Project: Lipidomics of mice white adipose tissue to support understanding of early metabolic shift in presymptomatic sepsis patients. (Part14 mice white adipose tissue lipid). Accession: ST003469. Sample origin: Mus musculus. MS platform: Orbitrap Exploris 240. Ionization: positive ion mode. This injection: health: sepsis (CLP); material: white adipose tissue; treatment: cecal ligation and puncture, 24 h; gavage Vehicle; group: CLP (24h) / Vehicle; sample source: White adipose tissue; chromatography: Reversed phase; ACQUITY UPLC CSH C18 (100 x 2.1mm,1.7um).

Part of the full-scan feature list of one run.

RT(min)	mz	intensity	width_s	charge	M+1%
0.55	221.170	4.0e6	2	2	26
0.55	241.215	2.2e6	3	2	20
0.55	441.332	2.1e6	2	1	25
0.55	265.196	1.5e6	2	-	-
0.55	456.793	7.8e5	4	2	44
0.56	258.110	4.9e6	3	-	-
0.56	768.537	3.0e6	3	1	47
0.56	362.759	2.7e6	3	2	41
0.56	256.850	1.9e6	3	3	32
0.56	235.185	1.7e6	3	2	29
0.56	469.363	1.5e6	3	1	27
0.56	315.204	9.5e5	3	2	36
0.56	241.204	7.8e5	3	2	23
0.56	239.248	7.7e5	3	-	-
0.57	302.196	3.5e6	4	1	17
0.57	346.222	2.4e6	3	-	-
0.57	585.375	1.7e6	2	1	31
0.57	246.206	1.4e6	3	-	-
0.57	629.401	1.1e6	3	1	42
0.57	476.306	1.0e6	3	-	-
0.57	432.280	1.0e6	3	-	-
0.57	520.333	7.2e5	5	-	-
0.58	283.175	3.0e6	4	-	-
0.58	360.238	1.7e6	3	-	-
0.58	344.228	1.5e6	3	-	-
0.58	277.105	1.4e6	3	-	-
0.58	321.131	1.1e6	4	-	-
0.58	327.201	9.7e5	3	-	-
0.58	216.196	9.5e5	4	-	-
0.58	388.254	8.9e5	4	-	-
0.58	467.348	8.5e5	4	-	-
0.59	272.186	6.0e6	3	1	15
0.59	526.361	5.2e6	3	2	51
0.59	230.175	4.3e6	3	-	-
0.59	244.227	2.5e6	3	-	-
0.59	351.243	2.4e6	3	3	52
0.59	239.149	2.0e6	4	-	-
0.59	555.364	1.9e6	5	-	-
0.59	278.186	1.8e6	3	-	-
0.59	434.780	1.4e6	2	2	39
0.59	258.206	1.1e6	3	-	-
0.59	469.327	1.0e6	3	-	-
0.59	233.079	8.6e5	3	-	-
0.59	330.227	8.3e5	5	-	-
0.59	643.416	7.4e5	3	-	-
0.60	513.353	4.8e6	2	1	26
0.60	460.254	3.5e6	4	1	31
0.60	248.222	2.9e6	3	-	-
0.60	348.210	2.8e6	3	-	-
0.60	325.222	1.7e6	3	-	-
0.60	213.139	1.4e6	3	-	-
0.60	474.270	1.2e6	3	-	-
0.60	513.809	1.2e6	3	-	-
0.60	583.396	8.9e5	3	-	-
0.60	375.767	8.5e5	3	-	-
0.61	882.568	4.8e6	3	1	58
0.61	574.286	3.2e6	3	1	28
0.61	203.086	2.7e6	3	-	-
0.61	416.228	1.6e6	4	-	-
0.61	347.204	1.3e6	3	-	-
0.61	743.432	1.2e6	4	-	-
0.61	241.094	7.7e5	3	-	-
0.62	358.258	2.6e6	4	-	-
0.62	398.769	1.4e6	2	-	-
0.62	298.201	8.8e5	5	-	-
0.63	224.084	2.8e6	4	-	-
0.63	389.254	2.4e6	4	3	54
0.63	217.107	1.7e6	5	-	-
0.63	471.306	1.3e6	3	-	-
0.63	1165.745	1.1e6	2	1	54
0.63	226.081	1.0e6	4	-	-
0.63	329.064	9.8e5	4	-	-
0.63	327.066	7.6e5	4	-	-
0.64	219.174	2.4e6	5	-	-
0.64	445.636	1.2e6	6	3	99
0.64	375.210	7.9e5	4	-	-
0.64	236.024	7.6e5	5	-	-
0.66	221.074	3.6e6	5	-	-
0.66	292.263	2.0e6	5	-	-
0.66	641.437	7.8e5	4	-	-
0.67	367.269	2.7e6	5	1	19
0.67	442.337	1.5e6	5	1	27
0.67	309.227	1.4e6	5	-	-
0.67	667.950	1.3e6	7	2	77
0.68	344.207	4.1e6	5	1	16
0.68	357.215	3.3e6	4	2	40
0.68	384.296	2.0e6	5	-	-
0.68	228.196	1.9e6	6	-	-
0.68	724.966	1.7e6	4	2	100
0.68	483.647	1.4e6	4	3	85
0.68	399.070	1.3e6	4	1	24
0.68	250.178	9.5e5	5	-	-
0.69	439.101	1.7e6	5	-	-
0.69	348.201	1.3e6	5	1	19
0.69	441.099	9.3e5	3	-	-
0.70	498.804	3.0e6	5	2	51
0.70	996.600	1.3e6	10	-	-
0.70	332.206	7.7e5	4	-	-
0.71	304.175	1.9e6	5	-	-
0.71	627.385	1.3e6	4	-	-
0.71	263.085	7.7e5	3	-	-
0.72	267.001	6.4e6	5	1	11
0.72	308.028	1.9e6	7	-	-
0.72	287.149	1.4e6	6	-	-
0.72	206.077	1.2e6	5	-	-
0.72	310.026	9.3e5	4	-	-
0.72	299.061	7.2e5	3	-	-
0.73	477.380	1.6e6	4	-	-
0.73	421.317	1.2e6	2	-	-
0.73	519.319	9.0e5	4	-	-
0.74	619.283	4.8e6	3	1	51
0.74	867.371	4.3e6	3	1	55
0.74	446.253	4.2e6	5	1	21
0.74	219.095	4.0e6	5	-	-
0.74	203.086	3.9e6	4	-	-
0.74	652.303	3.9e6	5	1	46
0.74	503.313	3.3e6	4	-	-
0.74	587.312	2.9e6	3	1	47
0.74	297.133	2.3e6	3	-	-
0.74	547.279	1.5e6	5	-	-
0.74	279.123	1.3e6	3	-	-
0.74	297.105	1.1e6	4	-	-
0.74	227.452	1.0e6	4	-	-
0.74	500.301	9.0e5	4	-	-
0.74	302.160	8.8e5	3	-	-
0.74	219.712	8.6e5	13	-	-
0.74	486.266	7.6e5	6	-	-
0.75	516.332	4.2e6	3	1	24
0.75	473.264	2.1e6	5	-	-
0.75	341.089	1.6e6	3	-	-
0.75	680.292	1.6e6	3	-	-
0.75	277.107	1.3e6	3	-	-
0.75	851.397	1.2e6	3	-	-
0.75	441.208	1.2e6	4	-	-
0.75	910.493	1.1e6	3	-	-
0.75	526.291	9.8e5	4	-	-
0.75	515.300	9.1e5	3	-	-
0.76	736.354	3.9e6	4	1	33
0.76	223.064	3.4e6	5	-	-
0.76	472.290	1.5e6	5	-	-
0.76	514.297	1.4e6	5	-	-
0.76	325.027	1.4e6	3	-	-
0.76	466.292	7.3e5	4	-	-
0.78	664.323	2.0e6	3	-	-
0.78	640.393	1.8e6	4	-	-
0.78	585.338	1.7e6	5	-	-
0.78	483.646	1.3e6	3	-	-
0.78	516.295	1.1e6	5	-	-
0.78	312.040	7.6e5	3	-	-
0.78	431.207	7.1e5	5	-	-
0.79	458.289	1.3e6	3	-	-
0.79	997.604	7.7e5	10	-	-
0.80	540.363	9.6e5	9	-	-
0.80	367.104	9.2e5	3	-	-
0.81	295.101	8.0e5	3	-	-
0.82	390.219	5.1e6	3	1	21
0.83	317.130	8.3e5	3	1	17
0.83	355.070	7.9e5	5	-	-
0.85	472.307	1.3e6	4	1	31
0.85	335.133	7.1e5	5	1	19
0.86	288.290	1.3e6	6	1	18
0.86	307.032	8.4e5	3	1	17
0.87	470.290	3.7e6	3	1	29
0.87	397.201	1.2e6	3	1	23
0.87	341.316	9.9e5	4	1	22
0.87	414.227	9.2e5	4	1	27
0.87	792.568	8.1e5	5	1	43
0.87	533.285	7.6e5	4	1	33
0.88	492.308	5.5e6	4	1	26
0.88	223.064	3.9e6	4	-	-
0.88	567.364	1.9e6	4	1	32
0.88	297.082	1.3e6	4	-	-
0.88	748.542	1.2e6	5	1	41
0.88	225.043	7.6e5	4	-	-
0.88	339.153	7.5e5	6	-	-
0.89	506.267	4.3e6	3	1	34
0.89	433.178	4.1e6	3	1	27
0.89	704.516	1.6e6	5	1	36
0.89	478.236	1.2e6	3	1	32
0.89	640.895	9.1e5	7	1	13
0.89	450.204	8.3e5	3	1	25
0.89	382.235	7.5e5	3	1	21
0.91	266.150	5.2e6	3	1	15
0.91	210.087	4.3e6	3	1	11
0.92	660.489	1.9e6	5	1	40
0.92	542.324	7.9e5	5	1	32
0.93	616.463	2.5e6	5	1	35
0.94	572.437	2.7e6	5	1	32
0.94	350.173	9.3e5	3	-	-
0.95	528.411	2.5e6	6	1	30
0.95	450.298	2.1e6	5	1	24
0.96	346.295	3.9e6	4	1	19
0.96	484.384	2.7e6	7	1	23
0.96	339.193	2.2e6	4	1	17
0.96	209.190	1.9e6	4	1	14
0.96	283.227	8.1e5	4	1	17
0.97	806.583	9.6e5	5	1	48
0.97	227.201	8.8e5	4	1	20
0.98	440.358	2.0e6	8	1	26
0.98	302.305	1.1e6	4	1	19
